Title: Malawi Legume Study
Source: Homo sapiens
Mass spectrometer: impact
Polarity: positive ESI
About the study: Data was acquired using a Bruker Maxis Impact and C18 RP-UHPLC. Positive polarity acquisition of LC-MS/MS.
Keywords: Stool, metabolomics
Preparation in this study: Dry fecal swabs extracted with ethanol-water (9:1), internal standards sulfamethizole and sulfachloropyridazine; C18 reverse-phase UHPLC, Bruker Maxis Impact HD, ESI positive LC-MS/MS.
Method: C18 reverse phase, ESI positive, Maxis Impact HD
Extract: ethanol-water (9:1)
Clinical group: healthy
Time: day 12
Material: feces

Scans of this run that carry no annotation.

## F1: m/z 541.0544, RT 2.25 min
mz = np.array([539.2760,515.1281,454.7086,448.1030,434.1713,412.1162,391.9933,366.0044,320.1204,309.0201,300.8266,279.1472,273.0251,272.0315,271.0293,263.1444,260.7433,216.0652,212.0749,156.0128,125.9901,87.0580])
height = np.array([0.12,0.10,0.11,0.09,0.09,0.09,0.09,0.08,0.08,0.09,0.09,0.10,0.11,0.28,1.00,0.11,0.10,0.08,0.09,0.58,0.10,0.08])

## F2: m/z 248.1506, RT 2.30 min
mz = np.array([248.1508,240.1433,239.1082,229.1994,227.1428,226.0939,225.0888,212.1178,204.1008,203.2236,197.0566,163.0380,155.1164,148.0526,147.0432,146.0354,129.1392,121.9802,119.0506,112.1135,91.0568,84.0832])
height = np.array([1.00,0.10,0.06,0.75,0.13,0.16,0.71,0.08,0.07,0.08,0.07,0.09,0.29,0.08,0.43,0.06,0.22,0.06,0.09,0.11,0.12,0.11])

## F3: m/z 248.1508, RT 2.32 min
mz = np.array([248.1502,230.1997,229.2024,227.1466,226.0915,225.0892,211.0724,210.0636,203.2214,197.0955,190.1100,163.0379,155.1173,147.0432,131.0481,129.1395,127.0043,120.0580,119.0495,112.1119,104.0619,84.0836])
height = np.array([0.81,0.08,0.42,0.11,0.24,1.00,0.05,0.14,0.04,0.04,0.04,0.04,0.30,0.22,0.06,0.05,0.04,0.06,0.13,0.07,0.04,0.04])

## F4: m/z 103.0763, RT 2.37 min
mz = np.array([103.0757,97.0310,88.0245,76.0498,75.0470])
height = np.array([1.00,0.05,0.11,0.07,0.36])

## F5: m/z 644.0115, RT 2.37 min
mz = np.array([644.0111,642.3243,641.5087,640.9858,622.0331,602.0222,517.4431,499.6753,496.4508,474.2221,472.0939,453.2241,430.7982,303.0093,295.0259,287.0640,239.1429,229.1501,229.1204,215.1348,210.9790,201.1215])
height = np.array([1.00,0.04,0.12,0.07,0.05,0.10,0.04,0.05,0.05,0.04,0.04,0.04,0.04,0.04,0.04,0.04,0.05,0.04,0.04,0.04,0.04,0.05])

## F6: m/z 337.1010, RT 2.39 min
mz = np.array([337.1015,335.1896,328.9191,317.1313,317.0966,279.0595,267.1256,250.0402,241.0333,237.8707,233.9848,228.0540,226.0709,224.0240,205.0079,187.1127,149.0967,146.0774,136.0791,125.1020,120.0795,100.0824])
height = np.array([1.00,0.15,0.08,0.07,0.07,0.09,0.09,0.08,0.09,0.06,0.10,0.08,0.07,0.09,0.07,0.09,0.09,0.08,0.14,0.07,0.09,0.12])

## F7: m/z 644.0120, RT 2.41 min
mz = np.array([644.0109,642.0028,641.0009,603.0234,602.0129,574.7070,553.0845,532.0932,530.6599,522.2635,457.5250,454.0052,433.9472,413.5027,398.9688,397.9876,387.1075,317.0222,299.0980,282.1824,204.0852,168.0664])
height = np.array([1.00,0.06,0.13,0.05,0.09,0.05,0.06,0.07,0.06,0.06,0.06,0.06,0.05,0.05,0.06,0.06,0.06,0.05,0.06,0.05,0.07,0.05])

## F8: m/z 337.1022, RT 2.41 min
mz = np.array([337.1021,320.1140,301.1391,297.0026,289.0171,271.0471,269.1414,261.0835,253.0526,244.7503,224.9959,224.0088,217.1350,217.1015,216.0368,202.0285,196.0051,191.0446,157.1288,147.1133,147.0278,137.0493])
height = np.array([1.00,0.06,0.07,0.06,0.09,0.13,0.06,0.07,0.05,0.07,0.07,0.05,0.07,0.05,0.06,0.07,0.08,0.06,0.06,0.06,0.07,0.05])

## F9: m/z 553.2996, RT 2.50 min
mz = np.array([553.3012,551.3060,550.2814,528.7331,501.8526,437.2091,413.1477,406.3885,404.6638,404.1252,390.0642,380.1136,378.6646,337.1995,333.1469,281.1257,255.0642,203.1017,195.1103,192.0996,151.0627,100.0765])
height = np.array([1.00,0.12,0.10,0.10,0.09,0.12,0.09,0.16,0.09,0.09,0.11,0.10,0.11,0.12,0.08,0.10,0.12,0.14,0.12,0.09,0.09,0.14])

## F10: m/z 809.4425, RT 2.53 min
mz = np.array([809.4434,730.9758,621.7332,582.3317,581.6023,581.3229,553.1463,505.6020,476.1375,462.2380,460.4726,433.0020,383.2214,368.1907,367.1898,283.0203,278.1438,271.1466,216.1437,215.1372,181.0923,169.0873])
height = np.array([0.96,0.12,0.12,0.11,0.15,0.15,0.12,0.13,0.13,0.13,0.12,0.12,0.14,0.22,0.16,0.10,0.12,0.12,0.14,1.00,0.20,0.13])

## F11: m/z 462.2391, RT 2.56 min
mz = np.array([462.2352,416.0981,415.1129,398.6904,397.1884,396.1939,381.7428,369.4231,310.1727,251.0795,234.0475,232.1028,216.2553,216.0182,187.1055,182.0504,177.1075,173.1307,169.0982,133.0858,132.0768,110.0721])
height = np.array([1.00,0.11,0.10,0.13,0.10,0.10,0.13,0.11,0.10,0.11,0.16,0.16,0.15,0.10,0.11,0.13,0.19,0.15,0.10,0.23,0.14,0.12])

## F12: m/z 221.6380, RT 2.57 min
mz = np.array([220.1339,208.9525,208.1206,207.1167,206.1172,206.0726,195.9997,191.0915,190.0653,176.0697,154.9642,149.0557,147.0432,146.0616,139.0403,122.0665,121.0638,108.0531,107.0505,100.0756,93.0682,84.9593])
height = np.array([0.04,0.04,0.04,0.06,0.40,0.04,0.04,0.05,0.04,0.05,0.03,0.03,0.07,0.03,0.05,0.03,0.14,0.18,1.00,0.07,0.03,0.03])

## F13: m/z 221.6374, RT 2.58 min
mz = np.array([212.0591,207.1204,206.1152,206.0823,205.1344,199.9803,193.8049,174.0918,167.0708,163.1966,162.9362,160.0734,149.0604,147.0441,121.0590,118.1168,113.1210,108.0526,107.0496,105.0448,100.0783,79.0581])
height = np.array([0.04,0.09,0.60,0.04,0.03,0.03,0.04,0.04,0.03,0.04,0.03,0.03,0.12,0.08,0.04,0.04,0.04,0.12,1.00,0.03,0.09,0.04])

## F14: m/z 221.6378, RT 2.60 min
mz = np.array([218.0001,216.0100,207.1149,206.1169,198.9568,192.0240,186.1100,183.1476,181.0337,174.0892,163.0395,149.0596,147.0935,136.0763,130.9974,124.0766,123.0642,121.0666,108.0532,107.0499,84.9606,75.0947])
height = np.array([0.03,0.03,0.05,0.74,0.03,0.04,0.03,0.03,0.05,0.04,0.03,0.06,0.03,0.03,0.04,0.04,0.03,0.22,0.14,1.00,0.03,0.04])

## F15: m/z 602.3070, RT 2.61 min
mz = np.array([602.3064,566.2759,549.2816,530.2654,530.1918,519.2760,518.2719,456.2735,438.2643,402.2305,401.2177,385.2367,294.2203,277.1826,234.1300,216.1195,207.1019,207.0861,206.1151,199.1068,180.1017,147.0432])
height = np.array([1.00,0.09,0.08,0.07,0.07,0.11,0.16,0.19,0.08,0.10,0.07,0.07,0.07,0.11,0.17,0.26,0.08,0.07,0.61,0.08,0.07,0.63])

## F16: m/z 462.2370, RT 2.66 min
mz = np.array([462.2374,460.1639,460.0659,459.7002,456.2539,447.8813,345.0988,329.1750,318.1855,317.1146,308.1598,302.1256,290.0867,277.0875,276.1276,267.9406,260.0340,240.0975,220.0743,206.1201,201.0394,135.0651])
height = np.array([1.00,0.05,0.04,0.03,0.04,0.04,0.03,0.03,0.03,0.03,0.03,0.03,0.05,0.03,0.04,0.03,0.03,0.03,0.03,0.05,0.04,0.04])

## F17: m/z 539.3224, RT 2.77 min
mz = np.array([539.3249,521.1722,507.9030,439.0763,407.0961,404.4711,394.8515,394.2820,393.2800,278.1921,277.1888,272.1417,230.0898,208.0946,206.1078,194.0166,171.1461,148.0442,147.0412,128.0677,119.0506,86.0920])
height = np.array([1.00,0.07,0.07,0.07,0.09,0.07,0.10,0.08,0.16,0.12,0.22,0.07,0.08,0.07,0.25,0.07,0.23,0.18,0.22,0.07,0.11,0.07])

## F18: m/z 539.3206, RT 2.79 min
mz = np.array([539.3218,537.2798,534.1560,528.5996,502.2511,495.9174,470.1359,451.7136,438.0096,435.5297,394.2949,393.2925,319.0040,302.0032,277.1888,206.1244,205.1341,204.0994,171.1497,169.1317,147.0460,116.0673])
height = np.array([1.00,0.07,0.09,0.08,0.09,0.09,0.07,0.07,0.07,0.08,0.07,0.16,0.07,0.07,0.27,0.19,0.09,0.13,0.16,0.07,0.20,0.08])

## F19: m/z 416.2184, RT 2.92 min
mz = np.array([416.2188,414.2883,358.8022,357.3429,346.0854,343.1837,337.1987,336.2001,313.2055,295.1380,294.1552,293.1495,275.1351,271.0561,249.1196,193.0986,161.1048,118.0891,113.0613,111.0763,110.0699,102.0581])
height = np.array([1.00,0.08,0.07,0.08,0.09,0.09,0.09,0.11,0.08,0.09,0.88,0.25,0.08,0.08,0.08,0.11,0.08,0.07,0.09,0.07,0.09,0.09])

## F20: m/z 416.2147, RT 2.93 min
mz = np.array([416.2167,414.2885,347.7504,315.1949,312.0706,298.9934,296.1580,294.1528,293.1514,293.1173,264.1266,263.0807,255.0894,249.1549,248.1496,212.0917,207.1129,198.1150,166.0842,135.9895,132.0820,116.0719])
height = np.array([1.00,0.19,0.11,0.10,0.09,0.09,0.14,0.52,0.13,0.10,0.09,0.13,0.09,0.09,0.14,0.12,0.15,0.14,0.11,0.10,0.19,0.16])

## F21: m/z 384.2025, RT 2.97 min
mz = np.array([384.2005,382.1824,377.1384,357.2035,349.2307,338.0848,331.2149,263.1165,261.1297,260.1252,248.3110,237.1574,237.1375,229.1033,220.1533,220.1283,220.1012,217.0809,202.1112,174.0911,169.0805,125.0671])
height = np.array([0.70,0.12,0.12,0.08,0.09,0.08,0.13,0.15,0.22,1.00,0.10,0.33,0.14,0.09,0.15,0.15,0.09,0.13,0.09,0.08,0.12,0.08])

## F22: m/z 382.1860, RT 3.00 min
mz = np.array([382.1851,373.7162,359.0327,331.2101,330.1755,329.2188,313.1329,294.1743,280.9339,262.0990,261.1279,260.1256,259.1153,220.1303,202.0994,187.0946,185.0878,181.0909,166.0845,164.0752,159.9152,107.0517])
height = np.array([0.52,0.09,0.15,0.20,0.08,0.10,0.08,0.09,0.08,0.14,0.12,1.00,0.18,0.25,0.08,0.12,0.10,0.08,0.08,0.08,0.10,0.07])

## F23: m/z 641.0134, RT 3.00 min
mz = np.array([622.0278,620.8239,620.3842,602.0153,562.0068,542.0446,537.7071,525.1786,521.3586,462.7788,457.9882,426.2697,424.2505,410.3861,409.1308,409.0275,381.3123,341.1014,216.1401,215.1392,186.1312,138.0594])
height = np.array([0.47,0.35,0.28,0.80,0.38,0.39,0.38,0.27,0.38,0.33,0.35,0.29,0.39,0.28,0.40,0.27,0.27,0.28,0.40,1.00,0.28,0.39])

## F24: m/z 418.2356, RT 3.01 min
mz = np.array([416.2216,402.1547,395.4327,387.6741,336.1230,322.0595,302.1588,295.1596,294.1565,293.1481,271.1060,270.0754,221.0920,211.0913,207.1094,205.0890,193.1050,166.0864,152.0724,132.9891,99.9897,86.0974])
height = np.array([0.21,0.07,0.06,0.06,0.07,0.06,0.06,0.24,1.00,0.16,0.07,0.06,0.06,0.06,0.08,0.10,0.12,0.07,0.06,0.06,0.07,0.09])

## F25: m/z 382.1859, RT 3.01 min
mz = np.array([382.1863,349.0059,331.2146,328.2047,321.9740,320.8913,320.0967,301.0142,296.9268,284.1023,275.0503,261.1286,260.1269,226.8974,215.0849,201.1105,184.9282,184.0851,154.9109,150.1171,139.0335,84.0868])
height = np.array([0.21,0.07,0.13,0.07,0.07,0.07,0.07,0.08,0.08,0.07,0.07,0.27,1.00,0.10,0.07,0.10,0.08,0.12,0.07,0.08,0.08,0.07])

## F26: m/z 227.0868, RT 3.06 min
mz = np.array([227.0884,211.0394,208.0260,204.9634,202.9816,191.1017,188.0772,184.9210,181.1254,181.0154,175.0440,174.0239,168.1916,165.0509,155.0670,143.0507,132.9930,119.0953,109.1040,107.0876,85.0719,83.0524])
height = np.array([1.00,0.06,0.06,0.13,0.08,0.07,0.08,0.09,0.07,0.06,0.10,0.06,0.08,0.05,0.09,0.05,0.07,0.10,0.06,0.06,0.10,0.07])

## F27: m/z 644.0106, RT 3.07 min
mz = np.array([644.0086,641.3449,641.2513,641.0050,640.3380,635.9501,623.6630,602.0254,564.9763,557.0988,497.2985,468.1954,459.7419,451.5434,375.6924,369.2222,367.0418,364.1703,305.7586,295.2479,242.1433,180.0977])
height = np.array([1.00,0.08,0.06,0.12,0.05,0.04,0.05,0.17,0.04,0.04,0.04,0.04,0.04,0.04,0.05,0.04,0.06,0.04,0.06,0.04,0.05,0.04])

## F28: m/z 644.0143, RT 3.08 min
mz = np.array([644.0110,642.3389,641.5381,641.0039,635.6263,603.0289,602.0225,595.7478,591.2266,586.1055,583.0126,528.6982,518.2010,504.0656,497.1572,459.1689,412.9360,352.8696,272.1531,244.1249,230.1155,135.1161])
height = np.array([1.00,0.07,0.05,0.11,0.04,0.04,0.08,0.04,0.05,0.04,0.04,0.04,0.04,0.04,0.04,0.04,0.04,0.04,0.05,0.04,0.04,0.04])

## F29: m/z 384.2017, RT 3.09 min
mz = np.array([384.1993,378.2620,350.0308,338.0762,331.2152,268.0887,263.1266,261.1234,260.1247,259.1258,247.0680,239.0815,217.1263,201.1107,198.1065,193.0377,190.0798,187.0927,173.0907,171.0833,132.0824,96.0575])
height = np.array([0.48,0.04,0.04,0.04,0.05,0.04,0.04,0.15,1.00,0.30,0.04,0.03,0.05,0.07,0.04,0.04,0.05,0.04,0.03,0.12,0.03,0.03])

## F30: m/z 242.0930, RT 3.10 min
mz = np.array([242.0930,237.0422,233.0906,229.0845,228.0300,225.1125,223.1006,218.0531,215.0222,214.0666,212.0667,211.0247,197.0139,193.0639,179.0008,176.0588,174.0214,161.1273,160.9824,138.0601,137.0603,110.1066])
height = np.array([1.00,0.04,0.04,0.06,0.06,0.04,0.05,0.04,0.05,0.10,0.04,0.06,0.14,0.04,0.08,0.10,0.04,0.04,0.05,0.04,0.24,0.03])

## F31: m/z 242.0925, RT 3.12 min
mz = np.array([242.0936,239.0210,229.0821,223.0686,222.0764,221.0818,220.0033,216.0290,215.0234,214.0662,197.9489,197.0121,183.0687,180.0102,179.0820,179.0006,174.0458,160.9895,157.0418,142.0082,137.0590,122.0384])
height = np.array([1.00,0.07,0.04,0.04,0.07,0.07,0.05,0.04,0.20,0.04,0.04,0.18,0.04,0.07,0.04,0.17,0.07,0.07,0.04,0.04,0.50,0.09])

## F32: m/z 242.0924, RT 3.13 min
mz = np.array([242.0931,239.0894,239.0439,234.0456,233.0919,229.0528,221.0987,215.0212,210.0072,208.0697,197.0099,194.0286,191.0699,189.9915,179.0006,174.0421,173.0562,171.0736,161.1230,160.9888,137.0574,125.9894])
height = np.array([1.00,0.06,0.07,0.06,0.07,0.06,0.12,0.13,0.06,0.08,0.29,0.08,0.08,0.09,0.17,0.08,0.06,0.07,0.09,0.19,0.41,0.06])

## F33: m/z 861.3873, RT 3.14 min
mz = np.array([861.3919,853.8801,839.9176,839.3957,813.1334,702.9014,622.0261,538.6604,526.5415,504.9333,414.4545,400.9828,352.0788,252.1656,187.1086,184.0812,183.1479,159.0868,152.0712,140.0691,136.0758,80.9511])
height = np.array([1.00,0.15,0.10,0.10,0.10,0.10,0.10,0.15,0.11,0.10,0.10,0.10,0.10,0.10,0.10,0.10,0.10,0.10,0.10,0.12,0.18,0.10])

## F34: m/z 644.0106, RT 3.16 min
mz = np.array([644.0096,641.8115,641.0036,624.0456,604.8035,602.0254,549.3813,542.8018,520.5270,515.0481,496.8058,494.1819,488.0863,407.1461,329.1807,291.1642,244.9686,221.9837,218.0521,212.0954,197.1238,151.0430])
height = np.array([1.00,0.12,0.14,0.09,0.09,0.18,0.09,0.09,0.09,0.09,0.10,0.17,0.09,0.12,0.09,0.09,0.10,0.09,0.09,0.11,0.09,0.10])

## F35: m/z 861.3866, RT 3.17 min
mz = np.array([861.3940,854.3914,854.1448,851.3590,851.1830,781.4020,713.1633,704.3152,702.7130,690.8210,639.6948,614.6300,488.5515,484.4013,455.1202,381.0664,205.0996,163.1338,159.0897,136.0762,130.0690,120.0834])
height = np.array([1.00,0.15,0.15,0.13,0.18,0.12,0.13,0.15,0.13,0.12,0.13,0.15,0.16,0.14,0.16,0.14,0.12,0.15,0.22,0.30,0.15,0.17])

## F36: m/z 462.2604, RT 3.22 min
mz = np.array([462.2601,421.2362,416.2132,394.0791,386.9730,383.2102,339.1830,338.1783,337.1725,337.1329,311.1558,310.1526,309.1426,291.1325,270.1857,249.1112,229.1327,223.1185,209.0906,199.0346,157.1005,122.0341])
height = np.array([0.69,0.11,0.40,0.11,0.11,0.12,0.28,0.62,0.70,0.15,0.12,0.25,1.00,0.16,0.15,0.10,0.17,0.10,0.10,0.10,0.10,0.10])

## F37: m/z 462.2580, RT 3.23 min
mz = np.array([462.2611,426.2142,422.0926,417.1663,416.2174,413.1663,411.7987,385.0334,374.1230,340.1772,339.1571,338.1789,337.1747,310.1396,309.1435,246.0946,231.1138,203.1196,201.1066,193.1066,179.0849,177.0069])
height = np.array([1.00,0.07,0.10,0.07,0.11,0.07,0.06,0.08,0.08,0.10,0.07,0.57,0.41,0.09,0.91,0.09,0.13,0.11,0.07,0.09,0.07,0.11])

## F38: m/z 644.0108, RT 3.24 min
mz = np.array([644.0096,642.0278,641.4957,641.3351,641.2894,641.0051,602.0159,601.1015,594.2186,587.4293,578.6639,454.0287,414.0406,401.0406,397.2206,365.9468,338.9181,326.0376,287.9417,243.9079,222.9782,209.0533])
height = np.array([1.00,0.06,0.10,0.07,0.08,0.06,0.18,0.06,0.06,0.06,0.06,0.06,0.06,0.06,0.06,0.06,0.07,0.09,0.06,0.06,0.06,0.06])

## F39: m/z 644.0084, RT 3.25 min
mz = np.array([644.0109,642.1580,641.5096,641.0110,622.0299,619.2208,614.1242,602.0187,594.1183,541.6339,538.1750,538.0159,486.9775,476.6878,432.1768,406.2262,391.2534,304.1129,299.1393,187.1071,177.0561,137.0629])
height = np.array([1.00,0.09,0.17,0.23,0.08,0.10,0.08,0.14,0.09,0.09,0.08,0.10,0.09,0.09,0.11,0.09,0.10,0.09,0.08,0.09,0.09,0.09])

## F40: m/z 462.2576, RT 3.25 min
mz = np.array([462.2550,441.6826,441.1098,417.2259,416.2282,378.6700,339.1867,338.1812,337.1741,311.1498,309.1432,298.1347,291.1340,267.0571,263.1393,229.1343,202.0278,173.1340,149.0255,130.0893,124.0771,78.0400])
height = np.array([0.52,0.10,0.10,0.14,0.15,0.12,0.14,0.50,0.50,0.14,1.00,0.14,0.10,0.11,0.10,0.25,0.12,0.10,0.10,0.10,0.12,0.10])

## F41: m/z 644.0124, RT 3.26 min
mz = np.array([644.0129,642.2903,641.4995,641.3415,641.2454,641.0087,640.7083,622.0244,617.9586,602.0151,599.3010,596.6839,581.1786,580.1645,560.2321,484.2140,476.1004,468.6856,450.0128,393.1719,215.1323,188.1091])
height = np.array([1.00,0.11,0.08,0.06,0.06,0.13,0.08,0.10,0.06,0.10,0.06,0.06,0.06,0.06,0.05,0.06,0.08,0.06,0.07,0.05,0.08,0.06])

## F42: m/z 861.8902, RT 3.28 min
mz = np.array([861.8865,857.3736,857.2595,856.8839,853.6952,839.6298,838.5473,820.3816,754.7681,752.8506,622.0524,503.7458,431.1956,325.1589,299.1755,207.1153,186.0847,185.0874,160.0971,159.0899,130.0629,86.0967])
height = np.array([1.00,0.16,0.11,0.19,0.12,0.10,0.12,0.15,0.10,0.12,0.14,0.11,0.10,0.12,0.10,0.11,0.10,0.10,0.11,0.39,0.11,0.11])

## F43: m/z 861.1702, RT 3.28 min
mz = np.array([857.1483,854.1304,849.8472,848.6478,845.8714,833.8734,832.8819,831.4263,822.4072,803.8573,771.6522,750.5707,681.2184,622.7058,590.3256,553.1945,523.1824,279.1602,263.1416,159.0907,136.0745,132.0806])
height = np.array([0.68,0.62,0.38,0.33,0.35,0.34,0.49,0.34,0.38,0.35,0.33,0.32,0.43,0.32,0.40,0.35,0.36,0.38,0.41,1.00,0.54,0.50])

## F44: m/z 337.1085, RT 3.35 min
mz = np.array([333.9479,331.1701,312.9055,298.0650,281.1960,269.7693,262.9309,253.1197,252.0559,235.0730,211.1203,211.0961,207.0627,203.0771,199.0573,188.1041,187.0637,179.1134,142.9881,131.0712,127.0856,114.0601])
height = np.array([0.89,0.89,0.63,0.63,0.71,0.89,0.74,0.69,0.69,0.63,0.80,0.83,0.63,0.74,0.63,0.66,1.00,0.69,0.63,0.86,0.91,0.77])

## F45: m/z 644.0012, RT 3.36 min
mz = np.array([644.0065,642.2438,641.0157,631.3514,623.0344,622.0310,611.7293,602.0295,601.0054,581.8126,581.0355,580.3265,531.2733,520.2868,511.2669,454.1285,424.5128,396.7371,292.1446,252.1427,154.9317,98.0584])
height = np.array([1.00,0.07,0.17,0.07,0.08,0.11,0.07,0.11,0.06,0.06,0.07,0.06,0.06,0.06,0.07,0.07,0.06,0.06,0.06,0.06,0.08,0.06])

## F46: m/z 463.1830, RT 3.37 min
mz = np.array([463.1779,461.2873,461.1653,460.2339,425.2643,412.4546,354.3717,344.1649,341.2234,331.1461,285.1618,283.1204,270.1345,206.1296,202.9899,199.1158,198.0219,177.0632,165.1272,150.0607,126.0262,120.1054])
height = np.array([1.00,0.06,0.06,0.06,0.05,0.05,0.04,0.07,0.08,0.05,0.16,0.05,0.07,0.04,0.04,0.04,0.04,0.04,0.04,0.12,0.04,0.05])

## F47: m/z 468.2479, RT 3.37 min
mz = np.array([468.2484,466.3465,466.2988,466.1859,421.1348,362.6566,352.1863,346.1761,345.1739,344.1724,343.1626,286.1680,285.1586,271.1412,270.1380,267.0704,233.9088,225.1403,212.1224,211.1203,194.1000,156.0754])
height = np.array([0.97,0.10,0.11,0.11,0.07,0.09,0.11,0.10,0.21,1.00,0.20,0.16,0.16,0.08,0.07,0.07,0.07,0.15,0.18,0.33,0.08,0.14])

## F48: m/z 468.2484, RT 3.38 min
mz = np.array([468.2510,466.2906,466.2199,466.1800,465.1044,420.1699,393.2676,345.1818,344.1728,343.1661,285.1581,285.1255,283.1419,272.1499,271.1409,225.1382,212.1299,211.1153,187.1596,157.1362,156.0754,89.1131])
height = np.array([0.56,0.08,0.12,0.09,0.07,0.08,0.07,0.07,1.00,0.12,0.33,0.08,0.09,0.09,0.08,0.11,0.11,0.10,0.07,0.07,0.11,0.08])

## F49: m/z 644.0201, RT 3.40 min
mz = np.array([641.0052,602.0168,587.6715,587.2967,550.1835,523.2701,508.2402,500.0154,485.0576,469.0202,461.1015,444.7274,399.2229,390.1443,360.1846,295.9043,269.1230,262.0485,228.1305,221.0728,204.1051,166.0909])
height = np.array([1.00,0.53,0.43,0.34,0.32,0.36,0.46,0.36,0.42,0.38,0.43,0.32,0.36,0.32,0.31,0.39,0.43,0.31,0.33,0.47,0.34,0.46])

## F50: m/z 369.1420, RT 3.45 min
mz = np.array([369.1458,367.2337,367.1945,360.0200,350.0020,349.0090,348.0138,330.2853,327.0289,324.0922,318.8640,310.7338,307.1444,303.1742,303.1437,301.1133,298.7340,287.7832,247.9305,225.0026,199.0285,113.0238])
height = np.array([1.00,0.30,0.38,0.31,0.30,0.37,0.68,0.39,0.34,0.30,0.31,0.30,0.34,0.49,0.39,0.39,0.39,0.38,0.33,0.30,0.37,0.33])

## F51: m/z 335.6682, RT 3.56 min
mz = np.array([328.1696,319.1933,316.2088,316.0900,314.0705,306.1687,274.1609,270.1575,246.1302,233.1128,223.1074,222.1276,207.8764,207.1063,179.0393,166.0893,151.1087,126.0908,125.0884,110.0628,106.0487,85.0320])
height = np.array([0.73,0.48,0.58,0.67,0.77,0.52,0.48,0.67,0.67,0.71,0.52,0.48,0.50,0.52,0.54,0.56,0.50,0.48,1.00,0.58,0.56,0.58])

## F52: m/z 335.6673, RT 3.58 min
mz = np.array([335.6635,331.2183,324.0984,318.0535,317.0717,315.1548,309.6761,307.0786,274.1305,273.1288,264.1403,228.0217,200.7952,193.0713,183.1147,179.0408,161.0299,150.0896,130.0811,125.0810,124.0741,109.0658])
height = np.array([1.00,0.98,0.50,0.48,0.47,0.73,0.50,0.48,0.47,0.92,0.55,0.53,0.50,0.52,0.45,0.53,0.48,0.70,0.44,0.92,0.89,0.44])

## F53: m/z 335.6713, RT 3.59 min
mz = np.array([335.6744,334.1660,331.2516,331.1581,324.1407,323.1353,316.1299,314.1479,310.2321,289.0896,284.1092,273.1232,261.1393,257.9045,250.1331,237.1337,207.0645,173.0441,153.9805,126.0948,124.0798,121.0666])
height = np.array([1.00,0.31,0.27,0.30,0.86,0.49,0.29,0.35,0.27,0.29,0.28,0.32,0.43,0.27,0.33,0.27,0.58,0.30,0.29,0.28,0.30,0.32])

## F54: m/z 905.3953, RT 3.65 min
mz = np.array([905.3952,901.4069,847.3799,767.3098,765.3917,639.2374,612.2445,611.2485,598.2186,597.2203,589.1953,560.9717,490.1936,489.2006,325.1777,300.3064,293.1478,261.1238,260.8350,258.1045,231.0818,229.1003])
height = np.array([1.00,0.02,0.02,0.04,0.02,0.02,0.03,0.04,0.03,0.06,0.03,0.03,0.02,0.02,0.02,0.02,0.03,0.02,0.03,0.02,0.04,0.02])

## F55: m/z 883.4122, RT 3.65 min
mz = np.array([883.4145,694.5087,619.2537,618.2626,617.2426,594.8291,590.2495,589.2531,565.1815,493.1974,440.1864,439.1834,422.1632,394.1660,352.1092,324.0965,323.0894,323.0570,298.1035,291.0584,256.0608,201.0554])
height = np.array([0.95,0.12,0.11,0.35,0.54,0.10,0.09,0.17,0.17,0.13,0.18,0.54,0.60,0.16,0.10,0.31,1.00,0.19,0.10,0.27,0.14,0.13])

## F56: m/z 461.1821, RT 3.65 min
mz = np.array([461.1867,452.1711,442.2294,441.2159,438.6625,377.1723,329.1100,327.1479,315.0287,294.8924,287.1535,241.1311,234.1827,197.1388,185.1395,185.0415,174.1430,167.0916,154.9361,152.9837,138.0261,119.0765])
height = np.array([1.00,0.07,0.08,0.07,0.09,0.10,0.09,0.09,0.12,0.07,0.10,0.07,0.10,0.07,0.09,0.07,0.08,0.07,0.07,0.07,0.07,0.07])

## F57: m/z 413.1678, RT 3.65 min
mz = np.array([413.1713,411.2298,411.1584,400.1715,391.0188,378.1412,357.1317,352.6833,317.8283,291.0981,290.0993,239.0559,226.0656,224.0824,211.0806,187.1071,178.1151,173.1049,162.1366,162.0398,147.0813,95.0617])
height = np.array([0.18,0.12,0.11,0.09,0.07,0.07,0.07,0.14,0.08,0.10,1.00,0.12,0.07,0.10,0.07,0.07,0.08,0.08,0.08,0.09,0.08,0.07])

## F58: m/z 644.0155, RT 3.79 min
mz = np.array([644.0062,640.9830,638.3363,603.0267,602.0211,582.9510,577.5339,517.1537,495.2842,490.7938,456.1809,411.1995,383.9636,356.1143,354.0701,329.1391,322.1756,296.9960,292.1407,284.1290,227.9056,86.1017])
height = np.array([1.00,0.14,0.12,0.15,0.12,0.09,0.09,0.11,0.09,0.10,0.13,0.09,0.11,0.10,0.10,0.16,0.10,0.09,0.12,0.13,0.11,0.14])

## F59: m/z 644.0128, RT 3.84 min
mz = np.array([644.0078,642.3761,642.2914,641.8907,625.6840,603.0279,602.0283,582.2352,578.6465,547.5372,544.2303,522.2280,518.0099,517.4050,514.2012,479.7362,477.9856,407.1590,395.2983,286.1299,223.1734,163.0769])
height = np.array([1.00,0.05,0.04,0.05,0.04,0.07,0.15,0.05,0.04,0.05,0.04,0.05,0.04,0.05,0.04,0.05,0.06,0.04,0.05,0.04,0.05,0.05])

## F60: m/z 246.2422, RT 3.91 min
mz = np.array([246.2397,237.1593,229.2565,229.1295,228.2327,222.0898,217.7947,206.0653,205.0158,202.9591,198.0043,191.9401,189.0054,185.0913,176.9881,161.0475,124.0737,102.0809,93.0482,88.0787,87.0640,85.0272])
height = np.array([1.00,0.05,0.08,0.11,0.06,0.08,0.05,0.05,0.07,0.05,0.09,0.07,0.09,0.11,0.05,0.07,0.05,0.05,0.05,0.08,0.05,0.05])

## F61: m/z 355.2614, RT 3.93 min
mz = np.array([355.2628,338.1652,337.2522,326.9740,299.2003,287.1236,277.1245,274.1819,273.1882,261.1817,247.1652,221.1527,213.1641,201.1462,186.1327,185.1326,145.1049,135.0802,133.0971,119.0886,109.1010,105.0702])
height = np.array([1.00,0.05,0.05,0.06,0.06,0.05,0.05,0.04,0.07,0.05,0.08,0.05,0.09,0.04,0.06,0.04,0.11,0.04,0.06,0.07,0.07,0.05])

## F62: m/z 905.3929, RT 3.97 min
mz = np.array([905.3973,903.3704,902.9515,902.3674,901.3635,867.1237,699.8808,666.4539,659.0928,600.8523,598.1714,552.0999,533.1096,452.1881,442.6535,427.2250,371.1938,347.1826,331.1624,169.0616,162.0514,145.1134])
height = np.array([1.00,0.15,0.06,0.08,0.11,0.05,0.06,0.05,0.05,0.07,0.07,0.05,0.06,0.05,0.06,0.06,0.05,0.07,0.07,0.06,0.08,0.07])

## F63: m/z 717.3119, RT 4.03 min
mz = np.array([717.3131,715.3936,715.3054,699.2963,604.2554,594.2567,583.2559,578.2410,541.1424,530.2228,504.5915,472.7758,471.1834,467.0152,455.8698,453.1591,392.1342,377.9820,359.0735,349.1506,338.1489,322.1294])
height = np.array([1.00,0.15,0.30,0.21,0.12,0.45,0.12,0.13,0.12,0.12,0.14,0.11,0.21,0.13,0.13,0.54,0.12,0.13,0.11,0.13,0.13,0.14])
